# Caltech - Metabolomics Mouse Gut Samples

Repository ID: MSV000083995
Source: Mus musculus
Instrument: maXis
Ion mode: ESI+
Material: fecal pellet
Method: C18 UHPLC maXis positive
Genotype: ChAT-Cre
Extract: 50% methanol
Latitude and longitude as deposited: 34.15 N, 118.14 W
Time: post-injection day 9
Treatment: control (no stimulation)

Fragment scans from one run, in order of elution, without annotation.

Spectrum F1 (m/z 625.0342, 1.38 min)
393.9692 / 25, 455.9878 / 23, 475.9920 / 22, 477.9882 / 50, 540.0051 / 120, 558.0166 / 44, 622.0281 / 999, 623.0309 / 193

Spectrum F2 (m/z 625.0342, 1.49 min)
393.9707 / 31, 413.9773 / 20, 455.9866 / 21, 475.9942 / 24, 477.9896 / 52, 540.0054 / 118, 558.0171 / 38, 622.0288 / 999, 623.0321 / 198

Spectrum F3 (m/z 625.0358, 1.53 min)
393.9702 / 27, 455.9883 / 24, 475.9924 / 25, 477.9889 / 49, 540.0066 / 125, 558.0157 / 35, 622.0295 / 999, 623.0321 / 192

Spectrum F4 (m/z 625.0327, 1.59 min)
393.9702 / 28, 455.9854 / 21, 475.9950 / 24, 477.9899 / 50, 540.0071 / 111, 558.0158 / 41, 622.0288 / 999, 623.0317 / 178

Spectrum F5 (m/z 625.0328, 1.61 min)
393.9692 / 30, 415.9714 / 20, 455.9860 / 26, 475.9934 / 26, 477.9885 / 50, 540.0059 / 125, 541.0075 / 21, 558.0173 / 37, 622.0291 / 999, 623.0322 / 183

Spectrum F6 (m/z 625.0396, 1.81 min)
393.9705 / 28, 455.9873 / 23, 475.9929 / 29, 477.9885 / 44, 540.0060 / 130, 558.0170 / 44, 622.0289 / 999, 623.0324 / 186

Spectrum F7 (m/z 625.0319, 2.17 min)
393.9691 / 23, 455.9855 / 21, 475.9915 / 27, 477.9890 / 48, 540.0050 / 116, 558.0161 / 30, 622.0284 / 999, 623.0309 / 201

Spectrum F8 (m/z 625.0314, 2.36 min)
393.9689 / 24, 455.9871 / 23, 475.9949 / 21, 477.9885 / 47, 540.0056 / 111, 558.0165 / 38, 622.0291 / 999, 623.0314 / 191

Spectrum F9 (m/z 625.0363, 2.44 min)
393.9693 / 26, 455.9863 / 25, 475.9926 / 23, 477.9892 / 47, 540.0056 / 121, 558.0164 / 37, 622.0290 / 999, 623.0317 / 184

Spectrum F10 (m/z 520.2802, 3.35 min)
120.0783 / 83, 149.0535 / 63, 201.1208 / 75, 206.1153 / 999, 207.1158 / 184, 220.1302 / 206, 264.1497 / 54, 277.1909 / 118, 425.2432 / 302, 426.2494 / 95, 520.2798 / 509

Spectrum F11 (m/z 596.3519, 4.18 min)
180.0988 / 88, 343.1635 / 481, 344.1715 / 866, 345.1771 / 999, 346.1802 / 167, 468.2473 / 309, 469.2549 / 188, 470.2117 / 53, 470.2638 / 993, 471.2699 / 206, 593.3326 / 237, 594.3351 / 218, 596.3515 / 141

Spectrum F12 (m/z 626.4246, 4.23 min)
351.9599 / 21, 476.9967 / 25, 477.9949 / 36, 478.9865 / 39, 540.0099 / 27, 541.0092 / 119, 559.0149 / 30, 622.0262 / 24, 623.0307 / 999, 624.0324 / 280

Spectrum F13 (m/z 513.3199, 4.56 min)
119.0844 / 50, 413.2653 / 999, 414.2703 / 280, 415.2721 / 107, 431.2721 / 99, 511.3036 / 102, 513.3179 / 69

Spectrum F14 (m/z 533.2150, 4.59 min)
142.9364 / 999, 144.9338 / 36, 413.2649 / 105, 414.2607 / 20, 417.2368 / 122, 418.2353 / 28, 435.2449 / 70, 436.2527 / 28, 533.2109 / 120

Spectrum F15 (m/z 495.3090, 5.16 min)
159.1137 / 44, 495.3054 / 999

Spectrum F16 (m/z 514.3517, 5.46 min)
395.2255 / 48, 413.2367 / 127, 429.2259 / 33, 431.2477 / 115, 447.2462 / 51, 448.2504 / 33, 449.2561 / 97, 465.2544 / 147, 466.2585 / 33, 467.2653 / 108, 496.3492 / 52, 514.3530 / 999

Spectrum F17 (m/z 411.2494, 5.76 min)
411.2480 / 999

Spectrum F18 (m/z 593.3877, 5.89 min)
162.0533 / 36, 455.2924 / 21, 593.3874 / 999

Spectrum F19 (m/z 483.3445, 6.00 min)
145.0958 / 39, 173.0173 / 48, 299.2585 / 127, 300.2569 / 59, 437.2617 / 638, 438.2709 / 208, 449.2620 / 40, 483.3452 / 999

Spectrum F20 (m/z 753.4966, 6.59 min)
753.3745 / 19, 753.4979 / 999

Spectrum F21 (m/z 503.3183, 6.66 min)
445.3171 / 207, 446.3194 / 68, 465.3339 / 19, 503.3192 / 999

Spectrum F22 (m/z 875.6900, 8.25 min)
449.3377 / 999, 450.3420 / 327, 451.3455 / 50, 467.3478 / 579, 468.3517 / 189, 490.3650 / 21

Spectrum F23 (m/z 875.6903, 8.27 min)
449.3379 / 999, 450.3419 / 329, 451.3478 / 34, 467.3478 / 552, 468.3525 / 199, 469.3544 / 28

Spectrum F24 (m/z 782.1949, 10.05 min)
223.0659 / 79, 356.0640 / 83, 782.1895 / 999

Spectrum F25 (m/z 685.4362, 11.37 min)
559.5162 / 8, 683.5189 / 6, 685.4360 / 999

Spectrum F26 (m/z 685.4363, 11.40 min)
559.5179 / 10, 685.4359 / 999

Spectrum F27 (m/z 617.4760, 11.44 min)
290.9269 / 40, 329.9536 / 48, 351.9499 / 44, 393.9714 / 111, 415.9769 / 55, 455.9925 / 103, 475.9928 / 97, 477.9944 / 150, 540.0039 / 289, 558.0217 / 39, 559.5167 / 999, 560.5220 / 300, 561.5353 / 58, 615.5760 / 67

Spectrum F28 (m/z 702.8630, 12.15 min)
90.9766 / 44, 158.9623 / 211, 226.9497 / 999, 227.9535 / 28, 294.9379 / 47, 362.9252 / 155, 430.9134 / 51

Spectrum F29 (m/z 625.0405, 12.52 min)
393.9765 / 27, 413.9823 / 20, 455.9936 / 26, 476.0004 / 24, 477.9956 / 45, 540.0150 / 118, 558.0258 / 37, 622.0387 / 999, 623.0425 / 179
